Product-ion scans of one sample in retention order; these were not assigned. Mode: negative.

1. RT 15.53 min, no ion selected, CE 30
<pre>
840.580 | 8
826.579 | 8
768.554 | 9
767.555 | 28
766.547 | 54
740.516 | 16
739.521 | 48
738.515 | 100
280.236 | 9
279.232 | 58
</pre>

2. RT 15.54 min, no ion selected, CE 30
<pre>
826.557 | 12
767.542 | 33
766.547 | 58
740.524 | 16
739.515 | 52
738.511 | 100
283.265 | 12
280.235 | 14
279.233 | 63
112.986 | 10
</pre>

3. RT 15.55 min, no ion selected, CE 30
<pre>
767.546 | 29
766.541 | 50
740.533 | 14
739.514 | 46
738.517 | 100
459.330 | 14
283.263 | 14
279.233 | 53
255.234 | 14
112.984 | 16
</pre>

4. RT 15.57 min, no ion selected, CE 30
<pre>
767.544 | 24
766.547 | 50
739.517 | 45
738.511 | 100
459.329 | 25
283.262 | 23
279.235 | 66
255.230 | 22
112.984 | 37
100.933 | 27
</pre>

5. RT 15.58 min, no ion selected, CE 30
<pre>
766.546 | 48
739.522 | 53
738.515 | 95
716.528 | 67
688.509 | 100
283.264 | 48
279.235 | 69
255.231 | 66
112.985 | 74
100.932 | 63
</pre>

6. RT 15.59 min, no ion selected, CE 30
<pre>
738.515 | 24
717.530 | 32
716.530 | 75
689.501 | 30
688.494 | 100
283.268 | 25
279.237 | 24
255.231 | 44
253.216 | 55
112.986 | 33
</pre>

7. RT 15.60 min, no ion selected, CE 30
<pre>
776.551 | 14
717.528 | 46
716.529 | 92
690.514 | 16
689.495 | 47
688.499 | 100
283.269 | 14
255.229 | 37
253.217 | 70
112.985 | 26
</pre>

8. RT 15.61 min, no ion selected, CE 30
<pre>
776.547 | 16
742.542 | 18
717.524 | 31
716.523 | 91
714.513 | 24
689.490 | 26
688.501 | 100
255.235 | 29
253.217 | 63
112.985 | 19
</pre>

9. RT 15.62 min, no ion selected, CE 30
<pre>
742.537 | 59
717.531 | 42
716.524 | 100
715.506 | 44
714.517 | 99
689.506 | 37
688.504 | 91
281.249 | 34
255.234 | 45
253.217 | 80
</pre>

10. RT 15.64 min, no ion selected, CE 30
<pre>
743.550 | 25
742.555 | 46
717.533 | 17
716.526 | 29
715.517 | 42
714.515 | 100
688.500 | 27
281.251 | 38
255.232 | 19
253.216 | 45
</pre>

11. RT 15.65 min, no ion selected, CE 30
<pre>
743.553 | 25
742.541 | 51
716.528 | 25
715.516 | 40
714.517 | 100
688.500 | 18
281.252 | 33
279.232 | 14
253.217 | 40
112.985 | 14
</pre>

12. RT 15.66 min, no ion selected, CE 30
<pre>
743.559 | 34
742.545 | 59
716.525 | 18
715.518 | 37
714.516 | 100
281.248 | 21
279.236 | 23
255.235 | 17
253.221 | 26
112.984 | 13
</pre>

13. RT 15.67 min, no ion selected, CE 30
<pre>
802.578 | 13
743.548 | 38
742.551 | 77
716.524 | 14
715.519 | 43
714.515 | 100
281.249 | 18
279.234 | 38
255.236 | 23
253.224 | 15
</pre>

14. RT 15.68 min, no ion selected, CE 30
<pre>
816.575 | 15
743.550 | 43
742.539 | 92
716.532 | 17
715.514 | 49
714.512 | 100
281.248 | 17
279.233 | 46
255.234 | 27
253.223 | 14
</pre>

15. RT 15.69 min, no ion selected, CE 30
<pre>
768.559 | 28
743.557 | 44
742.537 | 89
741.529 | 32
740.534 | 70
715.520 | 48
714.517 | 100
281.249 | 32
279.235 | 79
255.234 | 31
</pre>

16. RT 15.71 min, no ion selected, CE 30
<pre>
769.552 | 17
768.553 | 35
743.555 | 18
742.547 | 42
741.526 | 55
740.531 | 100
715.523 | 18
714.515 | 41
281.249 | 35
279.237 | 47
</pre>

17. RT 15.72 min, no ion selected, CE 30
<pre>
769.559 | 13
768.562 | 27
742.544 | 23
741.533 | 44
740.529 | 100
714.513 | 13
283.264 | 9
281.250 | 29
280.237 | 8
279.234 | 34
</pre>

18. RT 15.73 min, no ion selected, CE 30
<pre>
769.558 | 15
768.560 | 28
742.532 | 20
741.530 | 44
740.528 | 100
714.521 | 9
283.264 | 11
281.248 | 29
279.230 | 32
255.234 | 8
</pre>

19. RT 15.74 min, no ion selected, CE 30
<pre>
769.558 | 18
768.570 | 36
742.539 | 18
741.532 | 49
740.529 | 100
283.266 | 15
281.249 | 30
279.235 | 34
255.236 | 11
112.985 | 9
</pre>

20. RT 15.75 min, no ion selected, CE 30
<pre>
769.562 | 16
768.562 | 39
742.547 | 26
741.531 | 51
740.534 | 100
283.262 | 23
281.249 | 40
279.232 | 35
255.232 | 18
112.985 | 27
</pre>

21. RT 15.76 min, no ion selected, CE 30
<pre>
768.562 | 53
741.537 | 51
740.536 | 100
459.326 | 32
283.265 | 37
281.249 | 40
279.230 | 55
255.236 | 27
112.986 | 39
100.934 | 25
</pre>

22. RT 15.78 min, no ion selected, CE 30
<pre>
768.562 | 70
741.545 | 56
740.540 | 100
697.529 | 39
459.340 | 61
283.266 | 81
281.244 | 56
279.232 | 59
255.237 | 54
112.986 | 84
</pre>

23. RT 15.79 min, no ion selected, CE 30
<pre>
768.557 | 51
742.526 | 43
741.531 | 50
740.527 | 86
459.326 | 69
283.268 | 100
281.247 | 45
279.232 | 52
255.233 | 52
112.984 | 78
</pre>

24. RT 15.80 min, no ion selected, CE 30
<pre>
768.560 | 45
740.526 | 69
697.529 | 54
669.534 | 45
459.331 | 73
283.267 | 100
279.235 | 51
255.236 | 60
130.943 | 53
112.987 | 78
</pre>

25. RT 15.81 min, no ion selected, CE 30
<pre>
740.525 | 52
697.529 | 52
459.325 | 65
283.265 | 100
281.249 | 46
279.230 | 59
255.236 | 72
130.946 | 68
112.986 | 100
100.932 | 54
</pre>

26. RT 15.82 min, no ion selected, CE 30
<pre>
740.525 | 34
698.546 | 34
697.525 | 41
459.328 | 52
283.268 | 100
279.235 | 51
255.232 | 72
130.944 | 70
112.984 | 94
100.933 | 56
</pre>

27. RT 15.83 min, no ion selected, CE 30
<pre>
726.529 | 45
698.530 | 57
697.535 | 63
459.334 | 68
283.264 | 95
279.237 | 72
255.233 | 72
130.943 | 97
112.984 | 100
100.934 | 69
</pre>

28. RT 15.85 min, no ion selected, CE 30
<pre>
698.532 | 34
697.528 | 29
687.554 | 29
459.324 | 48
283.265 | 99
279.235 | 37
255.232 | 57
130.943 | 52
112.985 | 100
100.933 | 62
</pre>

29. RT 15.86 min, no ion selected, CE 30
<pre>
698.529 | 44
697.547 | 43
459.322 | 54
283.262 | 83
279.233 | 51
255.235 | 69
130.944 | 98
112.985 | 100
100.934 | 60
59.014 | 33
</pre>

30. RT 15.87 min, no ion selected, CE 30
<pre>
697.542 | 24
459.332 | 46
283.271 | 86
279.237 | 33
255.234 | 73
248.959 | 22
130.942 | 60
112.985 | 100
100.932 | 54
59.015 | 24
</pre>

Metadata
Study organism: Drosophila melanogaster
Instrument: Waters Xevo QTofMS
Title: Metabolomic analysis of lipt2 mutants in drosophila melanogaster
